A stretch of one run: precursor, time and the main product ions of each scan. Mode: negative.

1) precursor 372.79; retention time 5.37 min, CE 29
strong (>30%): 311.19 341.37
medium (5-30%): 353.31 354.28 355.14 357.16 359.42 372.54
weak (<5%): 310.44 329.27 369.42

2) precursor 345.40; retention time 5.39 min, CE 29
strong (>30%): 313.24
medium (5-30%): 314.23 331.26 332.35

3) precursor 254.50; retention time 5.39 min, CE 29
strong (>30%): 254.32
medium (5-30%): 234.24
weak (<5%): 233.22 235.26

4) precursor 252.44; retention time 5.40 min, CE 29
strong (>30%): 233.36 252.46
medium (5-30%): 232.32 234.35
weak (<5%): 160.90 209.12

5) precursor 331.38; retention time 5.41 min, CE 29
strong (>30%): 313.29
medium (5-30%): 314.37 331.27

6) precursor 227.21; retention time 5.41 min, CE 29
strong (>30%): 227.20
weak (<5%): 208.09 209.11

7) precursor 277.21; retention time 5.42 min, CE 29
strong (>30%): 233.11 259.03 275.21
medium (5-30%): 234.10 260.18
weak (<5%): 179.04 257.09

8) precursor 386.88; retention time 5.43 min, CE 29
strong (>30%): 325.06
medium (5-30%): 371.28 386.59
weak (<5%): 369.28

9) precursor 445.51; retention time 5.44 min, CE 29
strong (>30%): 313.27 415.32
medium (5-30%): 191.00 295.36 314.36 331.31 416.47 427.39
weak (<5%): 332.44 428.48

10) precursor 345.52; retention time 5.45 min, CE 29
strong (>30%): 313.37
medium (5-30%): 314.27 331.32 332.35

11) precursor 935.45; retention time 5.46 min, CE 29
strong (>30%): 379.20 397.18 657.23 675.35
medium (5-30%): 277.09 415.25

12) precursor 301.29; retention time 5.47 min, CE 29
strong (>30%): 168.83 213.17 254.20 255.34 257.19 268.93 273.12 283.02 286.21 301.35
medium (5-30%): 162.99 169.92 187.04 197.16 199.03 214.36 227.10 242.96 244.17 253.14 256.27 258.28 264.26 267.93 270.23 274.19 282.18 284.04 284.89 287.45
weak (<5%): 205.92 237.04 237.99 271.09 271.85 281.48

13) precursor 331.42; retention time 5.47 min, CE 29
strong (>30%): 313.20
medium (5-30%): 314.21 331.29

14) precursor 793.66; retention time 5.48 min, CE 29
strong (>30%): 537.33
medium (5-30%): 538.32 701.75 702.75
weak (<5%): 224.97 555.32 699.72 700.79

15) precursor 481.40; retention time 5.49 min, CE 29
strong (>30%): 409.43
medium (5-30%): 410.48

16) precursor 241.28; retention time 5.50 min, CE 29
strong (>30%): 225.13 241.18
medium (5-30%): 181.04 197.11 223.10 224.34
weak (<5%): 222.16

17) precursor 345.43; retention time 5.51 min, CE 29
strong (>30%): 313.19
medium (5-30%): 314.35 331.20 332.34

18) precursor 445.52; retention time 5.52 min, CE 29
strong (>30%): 313.39 415.34
medium (5-30%): 190.92 295.37 314.32 331.31 416.35 427.49 428.46
weak (<5%): 332.38

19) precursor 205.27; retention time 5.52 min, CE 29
strong (>30%): 205.11
weak (<5%): 161.06 189.07 189.94

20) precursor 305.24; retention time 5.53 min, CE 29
strong (>30%): 287.12

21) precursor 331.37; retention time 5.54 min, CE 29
strong (>30%): 313.37
medium (5-30%): 314.34 331.38

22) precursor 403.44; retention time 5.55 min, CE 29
strong (>30%): 313.21 387.33 388.44
medium (5-30%): 148.89 314.30 331.28
weak (<5%): 332.21

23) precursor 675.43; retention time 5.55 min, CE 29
strong (>30%): 397.23 415.17
medium (5-30%): 235.03 305.06
weak (<5%): 287.14

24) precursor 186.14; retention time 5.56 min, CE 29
strong (>30%): 123.91 124.97 146.91 147.99 165.84 166.95 167.95
medium (5-30%): 89.74 90.73 91.86 92.78 114.95 115.81 116.88 121.88 122.87 133.74 134.88 135.85 140.92 145.98 148.94 154.87 155.87 186.09
weak (<5%): 88.84 93.88 103.76 110.77 111.61 121.21 139.88 153.80 168.98

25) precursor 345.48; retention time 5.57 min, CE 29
strong (>30%): 313.33
medium (5-30%): 314.29 331.28 332.22

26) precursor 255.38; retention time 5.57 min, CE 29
strong (>30%): 255.21
medium (5-30%): 237.15
weak (<5%): 238.12

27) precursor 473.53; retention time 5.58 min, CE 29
strong (>30%): 473.32
medium (5-30%): 205.11 457.36 458.39
weak (<5%): 206.16 267.14 268.21 416.38 443.40 444.50 459.48

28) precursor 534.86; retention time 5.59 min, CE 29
strong (>30%): 235.15 299.17 359.21 403.48 473.44
medium (5-30%): 255.31 275.17 278.99 296.35 297.29 401.23 402.32 415.62 443.28 445.40 448.17 459.18 461.28 476.73 478.93 490.83 491.48 495.45 502.30 503.53 515.26 517.63 518.72 533.33 534.91
weak (<5%): 317.36 444.29 453.03 489.19 497.66 507.35

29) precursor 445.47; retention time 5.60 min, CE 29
strong (>30%): 313.31 415.36
medium (5-30%): 190.93 314.32 331.35 416.51 427.40
weak (<5%): 295.31 332.42 428.48

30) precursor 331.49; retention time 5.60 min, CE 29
strong (>30%): 313.35
medium (5-30%): 314.36 331.26

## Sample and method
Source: Nicotiana tabacum
Preparation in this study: Lyophilized leaf (6 mg) extracted in methanol with recovery standards on a MicroLab STAR system; split for LC and GC. LC-MS on Thermo LTQ in positive and negative ion modes.
Material: leaf
Strain: White Burley
Method: LC-MS negative ion mode, Thermo LTQ
Title: M-CMV infected Nicotiana tabacum
